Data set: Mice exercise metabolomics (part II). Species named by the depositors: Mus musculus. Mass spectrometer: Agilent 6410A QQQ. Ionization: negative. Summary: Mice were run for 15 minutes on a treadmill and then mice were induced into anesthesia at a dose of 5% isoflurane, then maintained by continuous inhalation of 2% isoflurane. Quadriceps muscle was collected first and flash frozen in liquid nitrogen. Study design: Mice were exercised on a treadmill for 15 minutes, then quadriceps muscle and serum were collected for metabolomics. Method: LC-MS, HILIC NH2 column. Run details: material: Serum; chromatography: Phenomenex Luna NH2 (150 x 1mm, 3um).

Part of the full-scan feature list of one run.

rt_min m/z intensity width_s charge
23.99 193.055 6.6e2 10 -
24.01 370.871 1.2e3 29 -
24.01 487.288 8.8e2 7 -
24.02 176.048 1.4e3 36 -
24.02 255.824 1.1e3 13 -
24.02 442.871 9.2e2 50 -
24.02 350.861 7.3e2 29 -
24.02 290.908 7.1e2 15 -
24.02 294.895 6.6e2 13 -
24.04 397.867 1.4e3 37 -
24.04 325.021 7.7e2 91 -
24.06 283.268 1.5e3 56 -
24.06 518.851 1.3e3 72 -
24.06 248.976 1.3e3 15 -
24.06 162.842 1.1e3 36 -
24.07 214.917 2.0e3 31 -
24.07 261.060 1.2e3 50 -
24.07 414.873 9.3e2 13 -
24.07 412.825 7.6e2 32 -
24.07 211.932 7.2e2 14 -
24.09 255.826 1.1e3 43 -
24.09 285.102 9.7e2 12 -
24.09 194.911 9.7e2 7 -
24.09 517.854 7.6e2 34 -
24.09 806.990 7.4e2 146 -
24.11 174.062 6.9e2 25 -
24.12 289.913 1.0e3 36 -
24.12 487.282 9.0e2 27 -
24.14 338.898 1.7e3 27 1
24.16 194.908 1.2e3 22 -
24.16 196.905 1.2e3 8 -
24.16 352.864 1.1e3 21 -
24.16 441.879 6.8e2 10 -
24.17 249.041 1.4e3 28 -
24.17 157.127 1.3e3 30 -
24.19 534.810 1.5e3 30 -
24.19 274.882 1.2e3 19 -
24.19 503.279 7.5e2 31 -
24.21 352.859 1.2e3 104 -
24.22 299.821 9.3e2 11 -
24.22 193.055 7.3e2 10 -
24.22 211.934 6.4e2 9 -
24.24 197.811 1.6e3 45 -
24.24 195.814 1.6e3 23 -
24.24 967.999 7.4e2 38 -
24.24 372.972 7.3e2 20 -
24.26 285.097 1.0e3 6 -
24.26 318.891 9.7e2 45 -
24.27 248.974 1.3e3 18 -
24.27 194.939 1.1e3 27 -
24.27 261.058 1.1e3 10 -
24.27 219.849 8.4e2 54 -
24.27 365.891 7.5e2 14 -
24.29 174.957 2.1e3 11 -
24.29 248.977 1.1e3 6 -
24.29 441.874 7.6e2 22 -
24.32 331.921 1.2e3 43 -
24.32 487.289 7.7e2 12 -
24.32 143.112 7.4e2 18 -
24.34 297.828 1.3e3 11 -
24.34 329.926 1.3e3 27 -
24.34 134.899 7.2e2 47 -
24.36 191.023 8.6e2 32 -
24.36 372.975 7.6e2 15 -
24.36 315.905 7.1e2 17 -
24.36 134.896 6.9e2 18 -
24.37 289.915 1.1e3 11 -
24.39 339.034 7.7e2 21 -
24.41 209.938 1.9e3 53 -
24.41 414.877 1.2e3 84 -
24.41 261.063 1.1e3 11 -
24.41 285.106 9.6e2 6 -
24.41 116.964 7.7e2 19 -
24.41 473.848 7.5e2 55 -
24.42 259.926 1.9e3 12 -
24.42 198.957 1.2e3 28 -
24.42 398.866 1.1e3 66 -
24.42 299.824 1.1e3 27 -
24.42 115.080 8.0e2 11 -
24.44 272.888 1.9e3 11 -
24.44 313.910 1.3e3 8 -
24.44 380.908 1.2e3 72 1
24.44 276.931 1.2e3 8 -
24.44 171.142 7.3e2 37 -
24.44 578.814 7.1e2 8 -
24.46 208.076 9.8e2 47 -
24.46 370.872 9.3e2 6 -
24.47 214.920 1.6e3 11 -
24.47 155.949 1.4e3 36 -
24.47 297.824 1.4e3 23 -
24.47 59.017 7.4e2 8 -
24.47 294.893 6.9e2 7 -
24.49 456.834 7.8e2 14 -
24.66 442.872 1.0e3 8 -
24.67 208.073 8.9e2 10 -
24.67 318.891 7.1e2 4 -
24.69 310.904 2.1e3 18 -
24.69 283.268 1.5e3 10 -
24.69 370.872 1.2e3 22 -
24.69 274.884 1.2e3 4 -
24.69 352.857 1.0e3 9 -
24.69 211.933 8.0e2 15 -
24.69 209.071 7.7e2 16 -
24.69 412.824 6.5e2 9 -
24.71 249.039 1.3e3 6 -
24.71 395.870 1.2e3 42 -
24.71 293.894 9.1e2 6 -
24.71 116.965 8.8e2 9 -
24.71 500.839 7.0e2 35 -
24.72 160.844 1.3e3 6 -
24.72 194.910 1.2e3 16 -
24.72 155.950 1.2e3 18 -
24.74 337.901 2.0e3 9 -
24.74 260.921 1.2e3 8 -
24.74 439.877 1.1e3 22 -
24.74 290.907 8.2e2 17 -
24.74 129.095 6.6e2 26 -
24.74 503.278 6.5e2 23 -
24.76 329.927 9.0e2 26 -
24.76 456.837 9.0e2 16 -
24.79 313.911 1.7e3 27 -
24.79 350.859 7.4e2 10 -
24.81 214.917 2.0e3 18 -
24.81 332.921 1.7e3 28 1
24.81 257.825 1.1e3 9 -
24.81 352.864 9.8e2 10 -
24.81 398.867 9.7e2 32 -
24.82 440.880 1.8e3 9 -
24.86 297.823 1.3e3 13 -
24.86 274.882 1.1e3 9 -
24.86 578.819 8.4e2 58 -
24.86 191.024 8.1e2 31 -
24.87 259.924 2.0e3 38 -
24.87 198.957 1.3e3 17 -
24.87 293.894 9.1e2 11 -
24.87 487.284 7.6e2 23 -
24.89 157.127 1.4e3 44 -
24.89 261.058 1.1e3 19 -
24.89 162.841 1.0e3 9 -
24.89 442.872 9.3e2 42 -
24.89 318.888 7.9e2 12 -
24.89 256.241 7.2e2 29 -
24.91 208.076 1.3e3 10 -
24.91 274.886 1.0e3 11 -
24.91 439.879 1.0e3 28 -
24.91 1040.038 8.9e2 40 -
24.92 257.821 1.1e3 9 -
24.92 412.832 7.4e2 15 -
24.92 134.899 7.0e2 34 -
24.94 143.110 1.0e3 22 -
24.96 156.950 1.5e3 26 -
24.96 325.021 7.7e2 23 -
24.97 219.849 8.9e2 21 -
24.97 705.994 6.9e2 47 -
24.99 366.894 1.2e3 7 -
24.99 534.813 1.2e3 65 1
24.99 441.874 9.0e2 92 -
24.99 476.844 8.0e2 27 -
25.01 285.104 9.5e2 8 -
25.02 155.953 1.5e3 13 -
25.02 260.928 1.4e3 8 -
25.02 198.960 1.2e3 39 -
25.04 160.848 1.4e3 25 -
25.04 380.908 1.1e3 38 -
25.04 370.872 1.0e3 44 -
25.04 299.829 1.0e3 8 -
25.04 186.981 8.3e2 11 -
25.04 325.026 6.6e2 16 -
25.06 274.889 1.2e3 9 -
25.06 299.822 9.7e2 35 -
25.06 211.938 8.0e2 12 -
25.06 143.113 6.6e2 12 -
25.07 338.903 1.5e3 10 -
25.07 195.814 1.4e3 33 -
25.07 208.078 7.6e2 9 -
25.07 289.916 7.6e2 9 -
25.09 397.869 1.5e3 74 -
25.09 289.911 8.7e2 22 -
25.09 173.080 7.0e2 33 -
25.11 162.843 9.9e2 7 -
25.11 290.911 8.2e2 16 -
25.11 294.894 7.3e2 16 -
25.11 230.924 7.1e2 9 -
25.11 199.812 6.5e2 10 -
25.12 982.999 1.5e3 155 -
25.12 997.013 9.2e2 95 -
25.12 318.888 7.8e2 7 -
25.12 350.865 7.4e2 20 -
25.14 287.915 2.1e3 38 -
25.14 260.924 1.4e3 14 -
25.14 208.075 9.5e2 17 -
25.14 285.103 9.3e2 6 -
25.14 487.287 8.3e2 47 -
25.16 230.920 7.9e2 8 -
25.16 177.041 7.6e2 10 -
25.16 268.904 7.4e2 24 -
25.17 440.875 2.1e3 95 -
25.17 176.049 1.6e3 45 -
25.17 274.885 1.2e3 43 -
25.17 193.058 7.4e2 30 -
25.19 214.917 2.0e3 7 -
25.19 196.907 1.7e3 42 -
25.19 257.822 1.2e3 8 -
25.19 329.923 9.8e2 7 -
25.19 398.862 8.5e2 9 -
25.19 372.971 6.6e2 10 -
25.22 325.025 8.2e2 56 -
25.22 294.891 8.0e2 7 -
25.24 199.809 8.6e2 21 -
25.24 520.850 6.7e2 20 -
25.26 272.890 1.9e3 26 -
25.26 439.882 8.6e2 15 -
25.26 134.901 8.3e2 12 -
25.27 260.925 1.2e3 12 -
25.27 414.878 1.2e3 20 -
25.27 318.891 9.7e2 27 -
25.27 143.112 8.1e2 31 -
25.27 412.828 7.5e2 21 -
25.29 276.934 1.5e3 10 -
25.29 162.845 1.1e3 20 -
25.29 219.850 7.1e2 5 -
25.31 209.937 1.8e3 47 -
25.31 248.977 1.6e3 43 -
25.31 276.938 1.4e3 19 -
25.31 352.860 1.1e3 40 -
25.31 285.103 1.0e3 9 -
25.31 806.991 8.9e2 127 -
25.31 290.905 8.1e2 12 -
25.34 293.891 9.4e2 21 -
25.34 115.080 8.2e2 18 -
25.36 209.941 1.7e3 19 -
25.36 155.953 1.6e3 18 -
25.36 193.063 8.7e2 15 -
25.36 152.945 7.8e2 14 -
25.37 518.853 1.4e3 93 -
25.37 257.822 1.1e3 14 -
25.37 1040.031 7.5e2 10 -
25.39 156.954 1.1e3 8 -
25.39 503.279 8.4e2 26 -
25.41 475.846 8.0e2 26 -
25.41 177.045 7.9e2 32 -
25.41 174.067 6.8e2 14 -
25.42 230.917 7.9e2 13 -
25.44 1040.043 8.3e2 8 -
25.46 157.127 1.5e3 21 -
25.46 260.922 1.3e3 43 -
25.46 194.909 1.2e3 12 -
25.46 380.909 1.1e3 31 -
25.46 290.910 8.5e2 8 -
25.46 500.845 7.5e2 15 -
25.46 293.895 6.5e2 12 -
25.47 160.846 1.4e3 45 -
25.47 208.076 1.1e3 6 -
25.47 473.844 7.6e2 5 -
25.47 476.847 6.9e2 19 -
25.47 263.061 6.6e2 15 -
25.49 249.042 1.6e3 16 -
25.49 195.816 1.4e3 28 -
25.49 395.873 1.1e3 14 -
25.49 219.848 7.9e2 22 -
25.49 441.880 6.9e2 10 -
25.51 332.919 1.9e3 59 -
25.51 395.869 1.2e3 15 -
25.51 230.922 1.1e3 13 -
25.51 193.059 7.6e2 12 -
25.52 276.933 1.4e3 13 -
25.52 255.825 1.2e3 36 -
25.52 174.061 8.4e2 53 -
25.54 199.807 1.0e3 9 -
25.56 366.890 1.4e3 95 -
25.57 59.017 8.3e2 68 -
25.57 171.141 7.7e2 33 -
25.57 186.975 7.5e2 19 -
25.59 209.069 8.1e2 40 -
25.61 196.907 1.5e3 12 -
25.61 331.924 9.6e2 15 -
25.62 198.958 1.3e3 37 -
25.62 156.946 8.7e2 6 -
25.62 211.934 7.4e2 11 -
25.64 257.822 1.2e3 30 -
25.64 208.074 1.0e3 37 -
25.64 442.870 1.0e3 16 -
25.64 191.023 8.5e2 12 -
25.64 294.896 6.9e2 28 -
25.66 285.099 1.2e3 20 -
25.69 276.937 1.2e3 10 -
25.69 475.849 8.5e2 12 -
25.69 134.898 7.0e2 36 -
25.69 335.800 6.8e2 65 -
25.71 259.924 2.0e3 12 -
25.72 272.887 1.7e3 26 -
25.72 176.049 1.7e3 50 -
25.72 299.823 1.2e3 51 -
25.72 439.879 1.0e3 78 -
25.74 313.911 1.5e3 67 -
25.74 398.866 1.0e3 47 -
25.74 230.919 1.0e3 33 -
25.76 116.966 1.0e3 52 -
25.76 517.854 8.3e2 10 -
25.76 193.058 7.1e2 9 -
25.81 290.909 8.8e2 29 -
25.81 318.888 7.8e2 27 -
25.81 211.938 7.8e2 22 -
25.81 350.868 7.8e2 11 -
25.81 199.809 7.8e2 16 -
25.82 414.878 1.1e3 46 -
25.84 310.908 1.9e3 9 -
25.84 339.036 6.8e2 15 -
25.86 880.023 8.1e2 78 -
25.86 212.933 8.1e2 12 -
25.87 209.937 2.2e3 40 -
25.87 249.040 1.6e3 30 -
25.87 380.906 1.1e3 26 -
25.87 289.912 1.1e3 38 -
25.87 1040.036 1.1e3 80 -
25.91 287.915 2.1e3 64 -
25.91 276.933 1.4e3 15 -
25.91 211.933 8.4e2 7 -
25.91 253.023 7.7e2 24 -
25.92 214.917 1.9e3 38 -
25.92 196.910 1.1e3 9 -
25.92 578.823 6.8e2 7 -
25.92 177.049 6.6e2 12 -
25.94 259.924 2.0e3 20 -
25.94 395.870 1.3e3 37 -
25.94 352.860 1.1e3 32 -
25.94 186.977 8.5e2 42 -
25.94 294.890 8.4e2 8 -
25.94 134.897 8.0e2 23 -
25.94 171.142 7.0e2 16 -
25.96 338.900 1.5e3 43 -
25.96 503.278 8.7e2 37 -
25.96 290.903 8.2e2 6 -
25.96 219.849 7.9e2 12 -
25.97 116.963 1.1e3 12 -
25.97 293.893 8.7e2 25 -
25.99 195.813 1.3e3 29 -
25.99 143.110 8.6e2 29 -
26.01 152.943 6.7e2 20 -
26.01 191.023 6.5e2 19 -
26.04 196.908 1.7e3 36 -
26.04 248.975 1.5e3 39 -
26.04 283.267 1.4e3 51 -
26.04 285.104 1.1e3 13 -
26.04 194.908 1.1e3 16 -
26.04 193.057 9.0e2 23 -
26.06 199.808 1.0e3 15 -
26.06 578.815 8.7e2 39 -
26.06 116.969 7.5e2 10 -
26.07 272.886 2.1e3 24 1
26.07 156.948 1.4e3 43 -
26.07 255.828 1.1e3 6 -
26.07 487.283 8.4e2 22 -
26.09 197.811 1.8e3 95 -
26.09 297.826 1.4e3 96 -
26.09 261.060 1.2e3 19 -
26.09 212.934 6.6e2 22 -
26.11 219.852 8.6e2 5 -
26.11 412.826 8.1e2 14 -
26.11 318.892 7.8e2 11 -
26.11 115.080 7.3e2 18 -
26.12 398.868 8.5e2 33 -
26.14 311.913 1.9e3 68 -
26.14 370.876 1.1e3 6 -
26.14 325.025 7.9e2 5 -
26.14 476.843 7.8e2 31 -
26.16 338.901 1.7e3 40 -
26.16 249.041 1.6e3 16 -
26.16 289.915 8.6e2 9 -
26.17 475.845 9.3e2 46 -
26.17 177.042 7.8e2 19 -
26.19 276.935 1.3e3 20 -
26.19 372.973 7.2e2 18 -
26.20 162.843 1.2e3 31 -
26.20 365.890 8.3e2 20 -
26.22 442.871 9.8e2 43 -
26.22 325.021 8.6e2 6 -
26.22 221.846 6.8e2 29 -
26.24 487.290 8.3e2 8 -
26.24 578.822 7.0e2 21 -
26.25 214.920 1.9e3 24 -
26.25 259.924 1.7e3 8 -
26.25 370.872 1.1e3 21 -
26.25 289.918 9.2e2 6 -
26.27 208.079 1.0e3 8 -
26.29 311.914 1.6e3 15 -
26.30 518.852 1.0e3 22 -
26.30 350.861 1.0e3 15 -
26.32 272.892 1.8e3 7 -
26.32 337.906 1.8e3 7 -
26.32 332.924 1.7e3 9 -
26.32 299.828 9.9e2 9 -
26.32 290.914 9.8e2 10 -
26.32 193.063 6.9e2 7 -
26.34 155.954 1.5e3 9 -
26.34 395.875 1.1e3 9 -
26.35 313.915 1.4e3 9 -
26.35 331.923 1.2e3 46 -
26.35 230.923 6.9e2 12 -
26.37 366.890 1.2e3 27 -
